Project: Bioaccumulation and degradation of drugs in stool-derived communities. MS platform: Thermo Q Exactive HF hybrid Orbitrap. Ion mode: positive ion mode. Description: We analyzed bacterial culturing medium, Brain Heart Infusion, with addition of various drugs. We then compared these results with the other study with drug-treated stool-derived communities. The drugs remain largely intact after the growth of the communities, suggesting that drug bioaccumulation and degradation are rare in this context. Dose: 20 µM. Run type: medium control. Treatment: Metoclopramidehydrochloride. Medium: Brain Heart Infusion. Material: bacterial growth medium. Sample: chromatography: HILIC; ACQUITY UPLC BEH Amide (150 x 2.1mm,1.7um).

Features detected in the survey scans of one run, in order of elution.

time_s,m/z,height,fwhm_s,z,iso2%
20,72.0813,4.1e6,4,-,-
20,285.8935,4.0e6,2,-,-
20,336.8027,3.1e6,2,-,-
20,464.7226,2.9e6,1,1,24
20,140.9618,2.7e6,2,-,-
20,142.9591,2.1e6,2,1,-
20,88.0760,1.9e6,1,-,-
20,313.1436,1.7e6,3,-,-
20,235.9129,1.7e6,1,-,-
20,366.7981,1.6e6,1,-,-
20,233.9148,1.6e6,1,-,-
20,111.9686,1.6e6,2,-,-
20,143.1543,1.4e6,2,-,-
20,286.8916,1.3e6,1,-,-
20,145.9792,1.3e6,1,-,-
20,100.9324,1.1e6,2,-,-
20,208.1907,1.0e6,1,-,-
20,129.1024,9.9e5,1,-,-
20,115.0948,9.2e5,2,-,-
20,259.8940,8.7e5,1,-,-
20,291.8846,8.7e5,2,-,-
20,130.9665,8.4e5,2,-,-
20,95.9738,8.2e5,2,-,-
20,368.7934,6.7e5,1,-,-
20,314.8498,6.6e5,2,-,-
20,114.9644,6.5e5,1,-,-
20,462.7271,6.3e5,2,-,-
20,130.0976,6.0e5,2,-,-
20,96.9615,6.0e5,2,-,-
20,300.8973,5.2e5,1,-,-
20,147.0128,4.2e5,1,-,-
20,363.8008,3.5e5,2,-,-
21,118.0653,3.0e6,8,-,-
21,147.9837,2.9e6,1,-,-
21,181.9883,2.2e6,7,-,-
21,72.9376,1.6e6,2,-,-
21,505.7491,1.5e6,2,1,-
21,405.8242,1.4e6,3,-,-
21,364.7974,1.4e6,2,-,-
21,145.9544,1.3e6,2,-,-
21,303.9040,1.3e6,2,-,-
21,128.9509,1.0e6,2,-,-
21,327.9181,9.9e5,3,-,-
21,116.9721,9.6e5,2,-,-
21,432.8350,7.2e5,1,-,-
21,309.8953,6.0e5,2,-,-
21,377.8292,5.7e5,2,-,-
21,70.0656,5.4e5,3,-,-
21,304.9025,5.1e5,2,-,-
21,147.9774,5.0e5,1,-,-
21,212.0740,4.6e5,2,-,-
21,503.7538,4.6e5,1,-,-
21,210.0584,4.0e5,2,-,-
21,384.8084,4.0e5,1,-,-
21,163.9649,3.9e5,3,-,-
21,140.9958,2.6e6,6,1,-
21,326.9201,2.4e6,3,-,-
21,125.0711,1.7e6,3,-,-
21,166.0975,1.5e6,3,-,-
21,180.1594,1.3e6,4,-,-
21,161.9697,9.4e5,2,-,-
21,188.9786,9.2e5,6,-,-
21,107.0705,9.1e5,13,-,-
21,332.9108,8.4e5,3,-,-
21,107.5175,5.5e5,4,-,-
21,177.9797,5.0e5,3,-,-
21,185.9832,5.0e5,7,-,-
21,89.0601,4.9e5,11,-,-
21,360.8205,4.7e5,2,-,-
21,207.1241,4.6e5,4,-,-
21,98.9617,4.5e5,2,-,-
21,197.0008,4.1e5,4,-,-
21,437.8139,3.9e5,2,-,-
21,96.9722,3.6e5,3,-,-
21,98.9696,3.5e5,2,-,-
21,160.9645,3.5e5,3,-,-
21,692.3454,1.6e6,1,1,60
21,680.4804,1.2e6,2,1,-
21,536.1653,1.2e6,2,1,-
21,708.5111,9.3e5,2,1,-
21,548.5040,7.8e5,1,-,-
21,663.4539,7.2e5,2,1,-
21,137.0000,6.7e5,7,-,-
21,355.8762,6.6e5,3,-,-
21,65.4877,4.0e5,2,-,-
21,125.9724,3.9e5,7,-,-
21,108.5178,3.7e5,3,-,-
21,419.3154,3.6e5,3,-,-
22,433.8192,8.2e5,3,-,-
22,129.9587,7.0e5,6,-,-
22,475.3104,5.7e5,2,-,-
22,158.1540,4.4e5,5,-,-
22,391.2843,3.2e5,2,-,-
22,488.1939,1.5e6,2,-,-
22,142.9912,8.6e5,6,-,-
22,119.0857,8.3e5,2,-,-
22,490.1918,8.0e5,2,-,-
22,201.9911,7.9e5,4,-,-
22,279.1592,5.7e5,3,-,-
23,614.4636,2.9e6,2,-,-
23,605.3919,2.5e6,2,1,-
23,358.2013,1.2e6,2,-,-
23,477.3650,8.9e5,2,-,-
23,96.3100,6.1e5,2,-,-
23,325.2010,3.2e5,2,-,-
23,338.3419,1.6e6,2,-,-
23,87.0444,1.4e6,2,-,-
23,205.1435,1.3e6,2,-,-
23,220.1697,9.9e5,2,-,-
23,207.1380,9.6e5,2,-,-
23,586.4321,8.5e5,1,-,-
23,602.4267,8.0e5,1,-,-
23,384.3472,5.2e5,4,-,-
23,585.4007,4.9e5,3,-,-
23,165.0911,4.5e5,2,-,-
23,336.3109,4.2e5,2,-,-
23,559.1653,3.2e6,2,1,15
23,600.1921,2.9e6,2,1,29
23,213.1387,1.8e6,2,1,-
23,248.1478,1.2e6,3,-,-
23,341.9237,6.1e5,6,-,-
23,239.1278,5.8e5,2,-,-
23,598.1967,4.9e5,2,-,-
23,188.1281,4.8e5,4,-,-
23,163.0754,4.2e5,2,-,-
24,172.9564,2.8e6,2,-,-
24,381.2977,2.8e6,2,-,-
24,426.2304,2.4e6,2,-,-
24,454.2617,2.4e6,2,-,-
24,130.0500,2.3e6,2,-,-
24,472.2359,1.8e6,2,-,-
24,500.2672,1.6e6,2,-,-
24,359.3157,1.6e6,2,-,-
24,217.1071,1.0e6,3,-,-
24,592.3912,9.4e5,3,-,-
24,174.9534,8.9e5,2,-,-
24,178.1227,8.4e5,2,-,-
24,147.1128,8.2e5,5,-,-
24,175.1190,7.8e5,5,-,-
24,188.0005,7.5e5,2,-,-
24,165.1388,6.8e5,2,-,-
24,424.3631,5.9e5,2,-,-
24,199.9753,5.5e5,2,-,-
24,641.2692,5.2e5,2,-,-
24,639.2717,5.2e5,2,-,-
24,228.0075,4.7e5,12,-,-
24,393.2198,4.5e5,2,-,-
24,222.1853,4.0e6,3,-,-
24,531.1342,3.3e6,2,1,16
24,331.2845,3.2e6,3,1,-
24,572.1607,3.1e6,2,1,38
24,234.1323,2.2e6,2,-,-
24,250.1648,1.7e6,2,-,-
24,369.2459,1.5e6,2,-,-
24,135.0918,1.4e6,2,-,-
24,226.0121,1.3e6,12,-,-
24,348.3108,1.2e6,2,-,-
24,213.9829,9.4e5,2,-,-
24,313.2738,7.3e5,2,-,-
24,376.3421,6.9e5,2,-,-
25,355.2844,3.6e6,2,-,-
25,345.2637,3.4e6,2,-,-
25,367.2457,3.3e6,2,-,-
25,311.1853,2.9e6,2,-,-
25,373.2950,2.7e6,2,-,-
25,119.0857,2.0e6,2,-,-
25,401.2404,1.9e6,1,-,-
25,207.0864,1.8e6,2,-,-
25,150.0914,1.0e6,2,-,-
25,262.0745,7.3e5,3,-,-
25,135.0806,6.5e5,1,-,-
25,186.1489,5.7e5,4,-,-
25,255.1592,4.0e5,2,-,-
25,149.1173,3.3e6,2,-,-
25,223.9884,2.2e6,7,-,-
25,151.0755,2.1e6,2,-,-
25,73.0653,2.0e6,2,-,-
25,146.0601,1.6e6,1,-,-
25,251.1853,1.3e6,2,-,-
25,209.1649,1.3e6,2,-,-
25,133.0649,1.2e6,2,-,-
25,228.1958,1.1e6,2,-,-
25,242.1386,1.0e6,1,-,-
25,236.1282,9.4e5,2,-,-
25,164.1071,9.1e5,3,-,-
25,171.1492,8.1e5,14,-,-
25,240.1230,7.8e5,2,-,-
25,243.1494,7.5e5,2,-,-
25,91.0546,7.2e5,3,-,-
25,97.0651,6.6e5,3,-,-
25,208.1332,6.4e5,2,-,-
25,222.1125,6.1e5,3,-,-
25,322.2124,5.7e5,2,-,-
25,168.0655,5.5e5,2,-,-
25,246.1127,5.1e5,2,-,-
25,320.1706,5.0e5,1,-,-
25,162.0914,4.7e5,3,-,-
25,262.1552,4.6e5,3,-,-
25,200.1646,3.7e5,11,-,-
25,206.1176,3.4e5,4,-,-
25,88.1125,3.8e6,10,-,-
25,227.1754,3.3e6,2,-,-
25,181.1335,3.2e6,2,1,-
25,231.0935,2.9e6,1,-,-
25,138.0914,2.9e6,1,-,-
25,207.1856,2.9e6,1,-,-
25,430.2006,2.8e6,2,-,-
25,111.0205,2.6e6,6,-,-
25,179.1543,2.2e6,1,-,-
25,170.1176,2.0e6,2,-,-
25,354.1111,1.8e6,1,-,-
25,193.1336,1.8e6,2,-,-
25,184.1332,1.7e6,1,-,-
25,368.1268,1.6e6,2,-,-
25,274.2740,1.6e6,1,-,-
25,95.0607,1.6e6,2,-,-
25,179.1179,1.6e6,3,-,-
25,218.1176,1.5e6,2,-,-
25,256.1591,1.5e6,1,-,-
25,102.0552,1.4e6,2,-,-
25,195.1492,1.4e6,2,-,-
25,130.1592,1.3e6,2,-,-
25,267.1703,1.3e6,1,-,-
25,453.3074,1.3e6,2,-,-
25,182.1176,1.3e6,3,-,-
25,253.1547,1.2e6,2,-,-
25,230.1176,1.2e6,2,-,-
25,242.2842,1.2e6,1,-,-
25,342.1813,1.2e6,2,-,-
25,194.1176,1.2e6,2,-,-
25,422.3476,1.1e6,1,-,-
25,112.0182,1.1e6,6,-,-
25,196.0969,1.1e6,9,-,-
25,418.2336,1.1e6,1,-,-
25,166.1227,1.1e6,2,-,-
25,140.0706,1.1e6,3,-,-
25,215.1178,1.1e6,1,-,-
25,219.1128,1.0e6,2,-,-
25,152.1070,1.0e6,2,-,-
25,223.1441,1.0e6,2,-,-
25,241.0969,9.9e5,1,-,-
25,183.1492,9.7e5,2,-,-
25,190.0863,9.4e5,2,-,-
25,317.2077,9.3e5,1,-,-
25,182.9764,9.0e5,6,-,-
25,192.1019,9.0e5,9,-,-
25,219.1744,8.8e5,1,-,-
25,311.0688,8.2e5,1,-,-
25,135.1016,8.0e5,1,-,-
25,343.2227,7.8e5,1,-,-
25,135.0839,7.8e5,1,-,-
25,179.0816,7.7e5,2,-,-
25,221.1285,7.5e5,2,-,-
25,450.3789,7.4e5,1,-,-
25,193.0972,7.3e5,4,-,-
25,116.1072,7.3e5,2,-,-
25,148.0757,6.9e5,2,-,-
25,201.1023,6.9e5,1,-,-
25,224.1280,6.6e5,2,-,-
25,350.1000,6.6e5,1,-,-
25,148.0605,6.6e5,7,-,-
25,206.0811,6.6e5,4,-,-
25,174.0913,6.1e5,2,-,-
25,182.9775,6.0e5,2,-,-
25,205.0171,6.0e5,2,-,-
25,186.0913,5.8e5,1,-,-
25,200.1071,5.8e5,1,-,-
25,194.0813,5.7e5,2,-,-
25,271.2016,5.6e5,1,-,-
25,177.1021,5.3e5,4,-,-
25,172.1332,5.3e5,2,-,-
25,233.1285,5.2e5,3,-,-
25,189.1022,5.2e5,3,-,-
25,253.1912,5.0e5,2,-,-
25,205.0972,4.7e5,3,-,-
25,154.1227,4.6e5,2,-,-
25,183.1016,4.5e5,4,-,-
25,182.9389,4.4e5,7,-,-
25,187.0867,4.2e5,3,-,-
25,106.0501,4.0e5,12,-,-
25,203.1179,3.9e5,2,-,-
25,297.1445,3.6e5,1,-,-
26,231.1124,3.7e6,2,1,-
26,200.9958,3.4e6,12,-,-
26,116.1436,3.3e6,2,-,-
26,213.1597,3.2e6,2,-,-
26,210.1125,2.8e6,3,-,-
26,224.0117,2.6e6,7,-,-
26,326.9201,2.6e6,2,-,-
26,110.5221,2.5e6,2,-,-
26,207.1128,2.0e6,2,-,-
26,166.0975,1.9e6,2,-,-
26,261.1598,1.8e6,1,1,-
26,393.1218,1.8e6,2,-,-
26,359.8186,1.6e6,1,-,-
26,178.0863,1.6e6,3,-,-
26,356.2543,1.5e6,2,-,-
26,285.8935,1.5e6,2,-,-
26,168.1019,1.4e6,6,-,-
26,196.1333,1.3e6,3,-,-
26,209.1285,1.3e6,9,-,-
26,433.8191,1.2e6,1,-,-
26,122.0717,1.2e6,2,-,-
26,65.0061,1.2e6,2,-,-
26,202.1439,1.1e6,1,-,-
26,136.0758,1.1e6,3,-,-
26,332.9110,1.0e6,2,-,-
26,301.2121,1.0e6,1,-,-
26,327.9183,1.0e6,3,-,-
26,169.9773,9.9e5,7,-,-
26,246.8623,9.4e5,2,-,-
26,173.0922,9.3e5,1,-,-
26,122.0602,9.0e5,3,-,-
26,407.8245,7.9e5,2,-,-
26,160.0968,7.9e5,1,-,-
26,212.1415,7.5e5,1,-,-
26,247.1438,7.5e5,2,-,-
26,303.9042,7.4e5,1,-,-
26,191.1178,7.1e5,3,-,-
26,170.0811,6.7e5,7,-,-
26,252.1706,6.6e5,2,-,-
26,286.8918,6.5e5,3,-,-
26,109.5218,6.2e5,3,-,-
26,307.8996,6.2e5,2,-,-
26,169.1336,6.1e5,3,-,-
26,384.2128,6.1e5,1,-,-
26,83.0608,6.0e5,5,-,-
26,361.0845,5.5e5,2,-,-
26,176.0706,5.5e5,2,-,-
26,257.1284,5.5e5,1,-,-
26,175.0866,5.4e5,2,-,-
26,235.1076,5.4e5,2,-,-
26,196.0481,4.8e5,2,-,-
26,121.0649,4.4e5,2,-,-
26,134.0602,4.2e5,2,-,-
26,110.5187,4.0e5,4,-,-
26,218.1022,4.0e5,2,-,-
26,161.0709,4.0e5,4,-,-
26,163.0866,3.9e5,4,-,-
26,141.0659,3.8e5,2,-,-
26,76.0398,3.3e5,10,-,-
26,386.0799,2.8e6,3,1,-
26,164.0706,2.4e6,3,-,-
26,158.0812,1.5e6,8,-,-
26,88.0761,1.1e6,5,-,-
26,186.1125,9.0e5,3,-,-
26,61.2815,8.3e5,2,-,-
26,146.0812,7.3e5,2,-,-
26,358.1760,6.1e5,3,-,-
26,124.0395,5.6e5,4,-,-
26,61.2825,5.5e5,2,-,-
26,267.1108,4.3e5,2,-,-
27,284.1394,4.4e6,3,-,-
27,183.1128,3.2e6,7,-,-
27,311.1964,8.1e5,2,-,-
27,107.0528,7.3e5,4,-,-
27,160.0757,6.7e5,4,-,-
27,427.1063,6.2e5,3,-,-
27,126.0551,5.8e5,6,-,-
27,384.0642,4.9e5,6,-,-
27,370.0520,2.1e6,3,1,-
27,133.0761,1.6e6,2,-,-
27,130.0864,1.0e6,9,-,-
27,127.0867,6.4e5,3,-,-
27,150.0584,4.8e5,10,-,-
27,515.9822,4.0e5,2,-,-
27,187.1078,3.5e5,2,-,-
27,130.0653,3.4e5,7,-,-
27,327.0301,3.3e5,3,-,-
27,114.0916,4.7e6,6,1,-
27,220.1444,3.0e6,4,1,-
27,188.0931,2.7e6,3,-,-
27,96.0446,2.2e6,2,-,-
27,116.0708,2.1e6,14,-,-
27,124.0758,2.1e6,3,-,-
27,151.0866,1.7e6,8,-,-
27,188.0741,1.6e6,7,-,-
27,108.0811,1.5e6,2,-,-
27,379.1064,9.7e5,4,-,-
27,192.1132,7.6e5,7,-,-
27,268.0506,7.3e5,2,-,-
27,215.1391,6.4e5,7,-,-
27,120.0657,6.4e5,13,-,-
27,384.3473,5.2e5,7,-,-
27,157.1336,3.6e5,4,-,-
28,385.9256,2.0e6,3,1,15
28,140.1070,1.0e6,2,-,-
28,201.9910,1.0e6,4,-,-
28,300.1706,8.2e5,3,-,-
28,198.1240,6.6e5,7,-,-
28,427.0620,5.2e5,2,-,-
28,410.1709,4.6e5,3,-,-
28,336.0844,4.5e5,4,-,-
28,325.1251,4.1e5,2,-,-
28,195.1227,3.6e5,6,-,-
28,212.1007,3.6e5,6,-,-
28,167.0897,3.5e5,9,-,-
28,162.0662,3.9e6,6,-,-
28,239.9954,2.9e6,4,-,-
28,128.0707,2.3e6,9,1,-
